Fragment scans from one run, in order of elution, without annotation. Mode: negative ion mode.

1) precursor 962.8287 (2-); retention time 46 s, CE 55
strong (>30%): 112.985 248.960
medium (5-30%): 180.972 316.947 384.934 452.922
weak (<5%): 113.988 249.962 316.895 317.951 520.909

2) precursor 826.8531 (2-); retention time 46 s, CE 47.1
strong (>30%): 112.985 248.960
medium (5-30%): 180.972 316.889 316.946
weak (<5%): 180.939 384.939

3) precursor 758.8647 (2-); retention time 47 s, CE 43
strong (>30%): 112.985 248.958
medium (5-30%): 180.972 316.947

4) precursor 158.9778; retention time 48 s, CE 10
strong (>30%): 114.990 115.993
medium (5-30%): 114.971 116.984
weak (<5%): 115.013 117.957

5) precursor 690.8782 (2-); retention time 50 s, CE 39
strong (>30%): 112.985
medium (5-30%): 180.973 248.959 316.945

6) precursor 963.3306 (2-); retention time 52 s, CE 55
strong (>30%): 112.984 248.961 316.947
medium (5-30%): 180.972 384.933 452.920 520.907
weak (<5%): 113.976 113.989 249.967 452.868

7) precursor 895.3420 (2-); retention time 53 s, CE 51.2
strong (>30%): 112.985 248.960
medium (5-30%): 180.972 316.946 384.936 452.924

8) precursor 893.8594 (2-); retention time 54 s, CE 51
strong (>30%): 112.985 248.960
medium (5-30%): 180.972 316.947 384.933
weak (<5%): 317.952 452.924

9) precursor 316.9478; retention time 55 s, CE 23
strong (>30%): 112.985
weak (<5%): 113.982

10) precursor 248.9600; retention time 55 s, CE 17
strong (>30%): 112.987
medium (5-30%): 112.952 113.984

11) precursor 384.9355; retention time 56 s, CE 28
strong (>30%): 112.985
weak (<5%): 113.984

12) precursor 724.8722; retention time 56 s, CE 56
strong (>30%): 112.985
medium (5-30%): 180.971
weak (<5%): 248.962

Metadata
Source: Homo sapiens
Mass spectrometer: Agilent 6550 QTOF
Run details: clinical group: unexplained infertility; method: HILIC negative mode; material: follicular fluid; fertility status: UI; sample source: Follicular fluid
Dataset: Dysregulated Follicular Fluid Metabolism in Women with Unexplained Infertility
